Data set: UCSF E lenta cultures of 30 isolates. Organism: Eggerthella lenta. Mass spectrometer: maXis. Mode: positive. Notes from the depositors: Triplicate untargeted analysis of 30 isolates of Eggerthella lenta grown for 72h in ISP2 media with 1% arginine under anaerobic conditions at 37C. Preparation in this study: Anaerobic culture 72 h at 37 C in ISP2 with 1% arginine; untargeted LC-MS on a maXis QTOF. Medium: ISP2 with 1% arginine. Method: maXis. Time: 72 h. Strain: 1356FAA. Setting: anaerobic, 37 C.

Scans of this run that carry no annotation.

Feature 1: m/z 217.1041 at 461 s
mz 80.949 abund 796
mz 92.900 abund 547
mz 97.067 abund 746
mz 112.084 abund 671
mz 116.970 abund 870
mz 159.957 abund 572
mz 160.950 abund 497
mz 165.095 abund 398
mz 176.971 abund 1094
mz 194.965 abund 1119
mz 217.106 abund 10000

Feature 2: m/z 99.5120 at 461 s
mz 78.005 abund 839
mz 79.000 abund 2244
mz 83.998 abund 964
mz 87.004 abund 1992
mz 88.004 abund 5684
mz 88.024 abund 839
mz 89.003 abund 1426
mz 92.999 abund 901
mz 97.009 abund 10000
mz 98.002 abund 2915

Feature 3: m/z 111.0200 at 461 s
mz 77.999 abund 950
mz 78.999 abund 3323
mz 79.996 abund 627
mz 83.996 abund 847
mz 87.003 abund 1877
mz 88.004 abund 10000
mz 89.002 abund 3240
mz 91.006 abund 585
mz 96.009 abund 880
mz 97.009 abund 9062
mz 98.003 abund 3057
mz 100.012 abund 1400
mz 106.015 abund 1414
mz 109.018 abund 1016

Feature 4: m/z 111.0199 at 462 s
mz 77.998 abund 706
mz 78.999 abund 4988
mz 79.998 abund 699
mz 83.997 abund 1442
mz 87.005 abund 1555
mz 88.004 abund 10000
mz 89.001 abund 1681
mz 93.001 abund 933
mz 96.008 abund 742
mz 97.009 abund 7686
mz 98.000 abund 1537
mz 100.014 abund 1285
mz 107.013 abund 694
mz 109.017 abund 688

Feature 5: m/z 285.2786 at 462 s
mz 89.059 abund 2467
mz 97.095 abund 1644
mz 123.043 abund 2236
mz 143.079 abund 1974
mz 148.082 abund 1578
mz 153.126 abund 2073
mz 155.067 abund 1677
mz 181.156 abund 1743
mz 192.873 abund 2007
mz 194.870 abund 2598
mz 202.991 abund 2302
mz 232.864 abund 1908
mz 263.885 abund 1677
mz 285.282 abund 10000

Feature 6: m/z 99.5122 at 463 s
mz 78.998 abund 2372
mz 79.996 abund 1111
mz 88.004 abund 10000
mz 89.001 abund 3242
mz 91.993 abund 1081
mz 93.005 abund 1471
mz 95.856 abund 480
mz 97.009 abund 9277
mz 98.006 abund 5137

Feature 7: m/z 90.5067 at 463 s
mz 77.995 abund 704
mz 78.999 abund 4976
mz 83.997 abund 1549
mz 84.941 abund 1033
mz 87.004 abund 4084
mz 88.003 abund 10000
mz 89.001 abund 3521

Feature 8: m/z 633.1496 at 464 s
mz 207.032 abund 339
mz 223.062 abund 598
mz 225.053 abund 318
mz 267.001 abund 250
mz 268.995 abund 180
mz 286.012 abund 146
mz 329.162 abund 291
mz 355.067 abund 229
mz 356.072 abund 196
mz 357.068 abund 630
mz 371.102 abund 202
mz 372.103 abund 376
mz 373.099 abund 500
mz 633.150 abund 10000

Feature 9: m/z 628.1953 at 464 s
mz 207.032 abund 5093
mz 223.066 abund 4902
mz 225.042 abund 6675
mz 248.987 abund 3093
mz 267.001 abund 4868
mz 281.053 abund 3098
mz 285.011 abund 3386
mz 299.061 abund 5234
mz 355.071 abund 10000
mz 356.069 abund 3145
mz 359.027 abund 2281
mz 371.101 abund 8027
mz 372.104 abund 2800
mz 445.122 abund 2305

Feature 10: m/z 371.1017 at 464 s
mz 91.057 abund 2074
mz 248.988 abund 1926
mz 250.965 abund 1202
mz 265.020 abund 1934
mz 267.001 abund 4370
mz 268.978 abund 2148
mz 281.052 abund 1630
mz 285.009 abund 8945
mz 286.006 abund 1473
mz 287.009 abund 1909
mz 299.060 abund 2124
mz 355.071 abund 10000
mz 356.073 abund 3801
mz 357.063 abund 2742

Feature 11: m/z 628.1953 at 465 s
mz 191.000 abund 1821
mz 207.033 abund 4678
mz 223.064 abund 6348
mz 225.043 abund 5522
mz 266.999 abund 4685
mz 281.051 abund 3391
mz 285.010 abund 3005
mz 299.062 abund 3943
mz 355.070 abund 7349
mz 356.071 abund 3301
mz 371.102 abund 10000
mz 372.102 abund 2769
mz 373.094 abund 1558
mz 445.121 abund 1624

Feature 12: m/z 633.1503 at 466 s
mz 207.032 abund 253
mz 209.031 abund 201
mz 223.064 abund 424
mz 224.067 abund 187
mz 225.044 abund 186
mz 225.062 abund 162
mz 281.050 abund 155
mz 299.062 abund 216
mz 355.069 abund 383
mz 357.069 abund 453
mz 371.102 abund 244
mz 373.100 abund 503
mz 431.098 abund 155
mz 633.151 abund 10000

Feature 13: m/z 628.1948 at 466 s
mz 207.032 abund 4761
mz 223.064 abund 7998
mz 225.044 abund 4199
mz 265.022 abund 2473
mz 266.999 abund 5605
mz 281.051 abund 4233
mz 285.009 abund 2759
mz 297.084 abund 2808
mz 299.062 abund 4326
mz 355.069 abund 9487
mz 356.072 abund 2952
mz 371.102 abund 10000
mz 372.103 abund 3538
mz 445.124 abund 2087

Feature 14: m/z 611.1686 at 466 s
mz 207.034 abund 1680
mz 223.066 abund 2632
mz 225.043 abund 2615
mz 266.999 abund 2529
mz 281.052 abund 1543
mz 285.009 abund 2556
mz 299.064 abund 1760
mz 355.071 abund 10000
mz 356.069 abund 3245
mz 357.070 abund 3560
mz 371.103 abund 4873
mz 372.103 abund 1726
mz 429.088 abund 2179
mz 609.361 abund 2734

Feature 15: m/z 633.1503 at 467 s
mz 95.047 abund 638
mz 123.042 abund 1177
mz 151.029 abund 674
mz 197.081 abund 602
mz 253.140 abund 638
mz 255.122 abund 952
mz 329.158 abund 908
mz 357.061 abund 1213
mz 371.107 abund 692
mz 373.098 abund 952
mz 441.244 abund 934
mz 631.319 abund 1231
mz 631.490 abund 1033
mz 633.148 abund 10000

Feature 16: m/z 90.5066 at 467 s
mz 77.999 abund 2386
mz 78.999 abund 913
mz 79.998 abund 1245
mz 84.995 abund 1785
mz 87.003 abund 1868
mz 88.004 abund 10000
mz 89.001 abund 3196

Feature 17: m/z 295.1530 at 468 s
mz 95.047 abund 1654
mz 122.035 abund 1880
mz 137.063 abund 1804
mz 181.087 abund 1804
mz 191.002 abund 2106
mz 223.093 abund 1804
mz 235.129 abund 2180
mz 236.138 abund 2932
mz 248.986 abund 2820
mz 267.000 abund 1992
mz 281.063 abund 2030
mz 283.021 abund 2142
mz 293.133 abund 2744
mz 295.154 abund 10000

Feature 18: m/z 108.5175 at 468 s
mz 77.000 abund 396
mz 80.938 abund 1006
mz 81.936 abund 549
mz 82.997 abund 1097
mz 86.008 abund 1403
mz 87.003 abund 10000
mz 89.005 abund 1372
mz 96.009 abund 1769
mz 97.000 abund 1890
mz 98.013 abund 1433

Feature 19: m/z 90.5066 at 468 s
mz 78.999 abund 1083
mz 79.997 abund 1610
mz 84.003 abund 619
mz 86.941 abund 542
mz 87.004 abund 3313
mz 87.933 abund 526
mz 88.003 abund 10000
mz 89.003 abund 1223

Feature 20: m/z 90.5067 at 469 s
mz 78.998 abund 2649
mz 79.015 abund 1432
mz 83.998 abund 1135
mz 87.004 abund 1027
mz 88.005 abund 10000
mz 89.001 abund 4866

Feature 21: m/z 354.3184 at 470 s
mz 75.026 abund 2190
mz 83.087 abund 2219
mz 101.042 abund 3083
mz 103.059 abund 2277
mz 123.040 abund 2421
mz 131.089 abund 2795
mz 137.056 abund 3286
mz 147.081 abund 3833
mz 181.085 abund 3286
mz 245.225 abund 2219
mz 283.125 abund 1874
mz 295.282 abund 4351
mz 313.298 abund 3486
mz 331.301 abund 10000

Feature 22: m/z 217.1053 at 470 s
mz 99.044 abund 928
mz 106.064 abund 812
mz 115.061 abund 464
mz 115.947 abund 696
mz 116.972 abund 765
mz 128.063 abund 742
mz 134.941 abund 580
mz 154.963 abund 673
mz 182.114 abund 1091
mz 200.075 abund 1137
mz 217.108 abund 10000

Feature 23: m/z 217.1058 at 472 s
mz 96.088 abund 489
mz 115.057 abund 533
mz 123.079 abund 689
mz 124.081 abund 1533
mz 140.083 abund 889
mz 143.110 abund 1267
mz 152.089 abund 911
mz 153.936 abund 845
mz 199.914 abund 511
mz 217.104 abund 10000

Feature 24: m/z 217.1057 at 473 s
mz 79.055 abund 679
mz 83.063 abund 984
mz 94.900 abund 609
mz 97.098 abund 750
mz 133.930 abund 820
mz 135.927 abund 1851
mz 138.099 abund 820
mz 153.096 abund 820
mz 153.939 abund 1241
mz 171.106 abund 750
mz 184.032 abund 867
mz 186.982 abund 867
mz 187.114 abund 750
mz 217.104 abund 10000

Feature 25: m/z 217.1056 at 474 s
mz 103.060 abund 492
mz 104.964 abund 492
mz 133.929 abund 1192
mz 135.925 abund 492
mz 136.922 abund 268
mz 140.113 abund 536
mz 142.049 abund 313
mz 145.048 abund 462
mz 192.967 abund 462
mz 194.959 abund 253
mz 217.107 abund 10000

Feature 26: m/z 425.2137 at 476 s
mz 109.063 abund 2717
mz 121.061 abund 2362
mz 123.043 abund 4448
mz 125.027 abund 2126
mz 139.041 abund 2834
mz 141.037 abund 2284
mz 179.065 abund 2993
mz 237.108 abund 2834
mz 251.127 abund 2205
mz 295.144 abund 2480
mz 311.143 abund 2993
mz 365.197 abund 2126
mz 423.202 abund 3857
mz 425.218 abund 10000

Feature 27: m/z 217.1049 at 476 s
mz 111.109 abund 928
mz 117.979 abund 902
mz 135.929 abund 955
mz 147.970 abund 902
mz 157.988 abund 690
mz 175.990 abund 690
mz 217.108 abund 10000

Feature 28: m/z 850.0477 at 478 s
mz 123.042 abund 663
mz 138.064 abund 477
mz 197.076 abund 671
mz 299.934 abund 663
mz 317.934 abund 529
mz 371.099 abund 492
mz 459.217 abund 634
mz 655.984 abund 827
mz 676.002 abund 447
mz 807.934 abund 454
mz 807.999 abund 10000
mz 809.009 abund 1543
mz 810.011 abund 551
mz 850.054 abund 1245

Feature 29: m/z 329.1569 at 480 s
mz 121.061 abund 1116
mz 123.039 abund 862
mz 137.060 abund 1497
mz 137.096 abund 932
mz 165.127 abund 1201
mz 177.128 abund 918
mz 183.064 abund 2373
mz 197.081 abund 1907
mz 247.874 abund 847
mz 253.101 abund 1116
mz 255.118 abund 2147
mz 327.148 abund 1440
mz 327.175 abund 1243
mz 329.157 abund 10000

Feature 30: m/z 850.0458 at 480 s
mz 121.107 abund 589
mz 123.040 abund 645
mz 175.987 abund 841
mz 189.000 abund 608
mz 227.930 abund 1028
mz 245.936 abund 953
mz 299.927 abund 1224
mz 319.929 abund 1281
mz 543.961 abund 663
mz 675.977 abund 878
mz 807.918 abund 682
mz 808.000 abund 10000
mz 809.010 abund 2299
mz 850.046 abund 1449

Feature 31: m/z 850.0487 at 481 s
mz 123.044 abund 1527
mz 209.077 abund 713
mz 212.915 abund 722
mz 227.925 abund 1078
mz 227.952 abund 649
mz 228.907 abund 814
mz 328.960 abund 603
mz 443.228 abund 585
mz 455.223 abund 612
mz 563.965 abund 685
mz 675.994 abund 1937
mz 807.999 abund 10000
mz 809.004 abund 1837
mz 850.053 abund 795

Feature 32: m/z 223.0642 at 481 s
mz 119.086 abund 1298
mz 137.964 abund 1976
mz 151.021 abund 1239
mz 152.964 abund 1268
mz 153.958 abund 4277
mz 156.940 abund 1180
mz 156.983 abund 1858
mz 162.968 abund 1888
mz 166.109 abund 1268
mz 182.961 abund 4070
mz 191.001 abund 4189
mz 200.977 abund 5308
mz 207.031 abund 5518
mz 223.064 abund 10000

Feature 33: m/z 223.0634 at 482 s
mz 137.963 abund 2942
mz 153.960 abund 6001
mz 155.977 abund 3765
mz 159.947 abund 3000
mz 177.079 abund 2705
mz 182.960 abund 6411
mz 191.007 abund 4294
mz 198.986 abund 3235
mz 200.974 abund 4529
mz 201.973 abund 3882
mz 207.030 abund 6294
mz 208.031 abund 3000
mz 209.012 abund 5117
mz 223.065 abund 10000

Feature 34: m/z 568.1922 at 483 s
mz 101.058 abund 3008
mz 123.041 abund 4651
mz 181.086 abund 3816
mz 223.065 abund 8828
mz 237.081 abund 10000
mz 281.052 abund 3760
mz 285.011 abund 3425
mz 297.084 abund 4541
mz 299.063 abund 5542
mz 312.329 abund 3230
mz 355.073 abund 8354
mz 371.103 abund 8579
mz 565.338 abund 7798
mz 566.338 abund 5708

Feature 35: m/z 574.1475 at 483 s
mz 99.042 abund 2719
mz 123.041 abund 5990
mz 138.063 abund 4747
mz 181.087 abund 3823
mz 183.060 abund 2902
mz 195.099 abund 5160
mz 197.077 abund 3364
mz 209.114 abund 2902
mz 237.107 abund 4607
mz 289.010 abund 2858
mz 329.153 abund 2902
mz 443.231 abund 2488
mz 571.313 abund 3685
mz 574.146 abund 10000

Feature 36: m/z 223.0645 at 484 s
mz 97.063 abund 2012
mz 141.933 abund 3630
mz 159.944 abund 2346
mz 164.984 abund 2012
mz 165.125 abund 2290
mz 166.047 abund 1956
mz 182.965 abund 4973
mz 191.006 abund 7876
mz 192.996 abund 2067
mz 200.978 abund 2681
mz 207.032 abund 8491
mz 209.010 abund 4524
mz 210.012 abund 2402
mz 223.063 abund 10000

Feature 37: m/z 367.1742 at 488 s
mz 123.043 abund 8970
mz 178.092 abund 4536
mz 179.069 abund 4536
mz 193.086 abund 5874
mz 196.074 abund 4226
mz 209.075 abund 4175
mz 237.112 abund 7578
mz 253.105 abund 3506
mz 255.122 abund 5669
mz 265.141 abund 4226
mz 293.135 abund 4382
mz 295.150 abund 3608
mz 365.185 abund 10000
mz 367.178 abund 7783

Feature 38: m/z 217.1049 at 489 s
mz 81.074 abund 1127
mz 111.040 abund 870
mz 123.081 abund 533
mz 126.053 abund 712
mz 134.069 abund 533
mz 137.096 abund 593
mz 147.067 abund 632
mz 174.954 abund 1245
mz 177.123 abund 632
mz 183.048 abund 692
mz 186.998 abund 751
mz 189.007 abund 632
mz 211.878 abund 771
mz 217.105 abund 10000

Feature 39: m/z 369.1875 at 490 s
mz 121.061 abund 2354
mz 123.042 abund 3933
mz 125.022 abund 2169
mz 137.057 abund 4668
mz 181.079 abund 3494
mz 193.072 abund 2354
mz 195.087 abund 1912
mz 223.093 abund 2720
mz 237.109 abund 3308
mz 293.135 abund 2573
mz 295.121 abund 2390
mz 359.184 abund 1948
mz 367.169 abund 4192
mz 369.191 abund 10000

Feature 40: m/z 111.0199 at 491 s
mz 78.999 abund 3713
mz 79.997 abund 610
mz 83.995 abund 979
mz 87.004 abund 584
mz 88.004 abund 10000
mz 89.001 abund 1575
mz 93.001 abund 471
mz 97.009 abund 8716
mz 98.001 abund 2169
mz 98.997 abund 535
mz 100.012 abund 1770
mz 106.014 abund 2332
mz 107.012 abund 779
mz 109.019 abund 1613

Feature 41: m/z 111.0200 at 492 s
mz 77.997 abund 536
mz 78.998 abund 4910
mz 79.996 abund 1437
mz 83.996 abund 1825
mz 87.005 abund 740
mz 88.004 abund 10000
mz 89.002 abund 2949
mz 93.002 abund 789
mz 97.009 abund 8667
mz 98.002 abund 2661
mz 100.012 abund 2142
mz 105.994 abund 562
mz 106.014 abund 1633
mz 109.019 abund 636

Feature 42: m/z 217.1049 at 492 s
mz 77.004 abund 1069
mz 95.045 abund 903
mz 128.035 abund 998
mz 135.936 abund 784
mz 148.087 abund 499
mz 171.947 abund 784
mz 176.959 abund 522
mz 176.990 abund 594
mz 177.989 abund 428
mz 200.095 abund 998
mz 217.104 abund 10000

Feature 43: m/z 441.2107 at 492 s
mz 95.045 abund 3491
mz 99.047 abund 3916
mz 111.081 abund 3333
mz 123.043 abund 10000
mz 137.054 abund 7725
mz 181.086 abund 4709
mz 195.059 abund 3757
mz 197.080 abund 7354
mz 222.129 abund 3650
mz 237.114 abund 3809
mz 251.125 abund 4497
mz 311.150 abund 5659
mz 439.195 abund 4233
mz 439.233 abund 8623

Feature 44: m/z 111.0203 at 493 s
mz 77.997 abund 558
mz 78.999 abund 4197
mz 83.998 abund 1987
mz 84.992 abund 476
mz 87.003 abund 1282
mz 88.004 abund 10000
mz 89.002 abund 2117
mz 91.008 abund 741
mz 93.000 abund 999
mz 97.010 abund 8335
mz 98.004 abund 2517
mz 100.013 abund 1875
mz 101.010 abund 617
mz 106.014 abund 2764

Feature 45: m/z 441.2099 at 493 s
mz 121.067 abund 2283
mz 123.042 abund 10000
mz 137.058 abund 5220
mz 179.069 abund 2355
mz 235.134 abund 2898
mz 237.113 abund 2065
mz 239.096 abund 1992
mz 255.122 abund 2971
mz 295.157 abund 2971
mz 309.137 abund 1920
mz 311.148 abund 5469
mz 439.194 abund 2391
mz 439.225 abund 3262
mz 441.207 abund 3369

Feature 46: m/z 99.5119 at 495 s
mz 78.998 abund 5156
mz 79.997 abund 1281
mz 83.083 abund 2664
mz 83.997 abund 1384
mz 88.004 abund 9653
mz 91.000 abund 1558
mz 96.007 abund 1177
mz 97.011 abund 10000
mz 98.004 abund 7061

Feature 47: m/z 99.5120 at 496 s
mz 78.999 abund 6074
mz 79.998 abund 3176
mz 83.995 abund 1337
mz 88.005 abund 10000
mz 89.001 abund 947
mz 92.976 abund 1115
mz 97.009 abund 7104
mz 98.002 abund 4541

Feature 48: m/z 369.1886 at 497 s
mz 81.068 abund 2585
mz 121.062 abund 3389
mz 123.044 abund 5000
mz 136.052 abund 3179
mz 137.061 abund 2795
mz 164.077 abund 2500
mz 181.084 abund 3220
mz 209.077 abund 2542
mz 239.092 abund 2754
mz 279.126 abund 2542
mz 295.154 abund 3347
mz 356.069 abund 2627
mz 367.182 abund 3940
mz 369.189 abund 10000

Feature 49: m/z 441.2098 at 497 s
mz 95.050 abund 3635
mz 123.042 abund 9697
mz 123.077 abund 3203
mz 137.062 abund 10000
mz 139.073 abund 2598
mz 179.068 abund 2771
mz 181.084 abund 5630
mz 193.079 abund 4114
mz 197.080 abund 3376
mz 255.123 abund 6318
mz 269.138 abund 3118
mz 277.142 abund 2986
mz 367.168 abund 3333
mz 439.240 abund 6104

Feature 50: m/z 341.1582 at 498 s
mz 88.075 abund 6481
mz 97.066 abund 8168
mz 98.105 abund 5635
mz 123.042 abund 8168
mz 137.059 abund 7750
mz 149.091 abund 7183
mz 163.111 abund 7327
mz 170.110 abund 6760
mz 179.068 abund 6341
mz 184.066 abund 5918
mz 220.138 abund 7889
mz 247.143 abund 5918
mz 309.074 abund 5774
mz 339.137 abund 10000

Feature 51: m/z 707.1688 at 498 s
mz 207.030 abund 364
mz 223.062 abund 422
mz 225.043 abund 241
mz 267.001 abund 374
mz 299.060 abund 251
mz 355.074 abund 298
mz 356.074 abund 300
mz 357.069 abund 493
mz 371.101 abund 291
mz 372.101 abund 263
mz 373.100 abund 623
mz 431.089 abund 491
mz 447.119 abund 232
mz 707.169 abund 10000

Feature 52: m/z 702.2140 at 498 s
mz 191.003 abund 3013
mz 207.032 abund 5923
mz 223.064 abund 7729
mz 225.044 abund 6851
mz 267.000 abund 3452
mz 281.052 abund 4570
mz 285.011 abund 4502
mz 297.083 abund 3320
mz 299.064 abund 4673
mz 355.072 abund 8379
mz 371.103 abund 10000
mz 372.103 abund 3752
mz 429.090 abund 5337
mz 445.121 abund 2788

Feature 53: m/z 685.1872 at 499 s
mz 147.067 abund 2465
mz 207.032 abund 3110
mz 223.064 abund 4312
mz 225.042 abund 5439
mz 267.001 abund 4080
mz 299.061 abund 3103
mz 355.070 abund 10000
mz 356.071 abund 2554
mz 359.031 abund 6079
mz 371.101 abund 4980
mz 372.103 abund 4304
mz 429.088 abund 7710
mz 431.087 abund 2764
mz 445.118 abund 3779

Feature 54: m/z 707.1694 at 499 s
mz 223.064 abund 471
mz 225.044 abund 442
mz 268.998 abund 307
mz 299.061 abund 262
mz 300.064 abund 319
mz 355.073 abund 261
mz 356.072 abund 364
mz 357.069 abund 396
mz 371.104 abund 787
mz 372.100 abund 284
mz 373.104 abund 599
mz 431.090 abund 483
mz 447.122 abund 329
mz 707.171 abund 10000

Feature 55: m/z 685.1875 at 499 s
mz 149.044 abund 4280
mz 207.031 abund 3926
mz 223.064 abund 8823
mz 225.043 abund 4456
mz 239.090 abund 3525
mz 266.999 abund 5435
mz 281.054 abund 6650
mz 285.010 abund 6011
mz 299.060 abund 5166
mz 355.070 abund 10000
mz 359.027 abund 6562
mz 371.096 abund 5630
mz 429.092 abund 5298
mz 445.118 abund 4390

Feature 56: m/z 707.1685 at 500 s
mz 123.041 abund 809
mz 207.032 abund 496
mz 248.985 abund 337
mz 299.058 abund 581
mz 301.055 abund 488
mz 311.145 abund 321
mz 356.067 abund 618
mz 372.105 abund 459
mz 373.105 abund 743
mz 401.181 abund 358
mz 403.196 abund 650
mz 431.089 abund 402
mz 705.531 abund 317
mz 707.167 abund 10000

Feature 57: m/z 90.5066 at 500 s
mz 78.998 abund 3711
mz 79.995 abund 640
mz 81.002 abund 640
mz 83.996 abund 657
mz 84.947 abund 640
mz 88.003 abund 10000
mz 89.002 abund 1626

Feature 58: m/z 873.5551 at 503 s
mz 101.059 abund 1003
mz 125.021 abund 1190
mz 145.100 abund 1003
mz 151.071 abund 1003
mz 197.079 abund 2279
mz 205.156 abund 1428
mz 223.091 abund 986
mz 271.113 abund 884
mz 311.143 abund 986
mz 631.324 abund 2142
mz 645.345 abund 2671
mz 646.350 abund 1140
mz 871.437 abund 1462
mz 873.551 abund 10000

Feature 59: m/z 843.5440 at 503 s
mz 97.067 abund 853
mz 123.043 abund 2440
mz 165.088 abund 760
mz 211.097 abund 947
mz 237.111 abund 1080
mz 239.088 abund 1147
mz 303.100 abund 720
mz 309.137 abund 826
mz 405.126 abund 733
mz 417.219 abund 933
mz 423.242 abund 920
mz 617.308 abund 787
mz 808.004 abund 1801
mz 843.544 abund 10000

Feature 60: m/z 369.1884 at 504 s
mz 85.068 abund 1930
mz 95.047 abund 1930
mz 123.042 abund 5176
mz 179.070 abund 1849
mz 183.064 abund 2681
mz 237.109 abund 2869
mz 255.112 abund 1876
mz 281.135 abund 1984
mz 285.007 abund 2654
mz 355.076 abund 1876
mz 367.142 abund 1903
mz 367.176 abund 5952
mz 367.202 abund 2252
mz 369.189 abund 10000
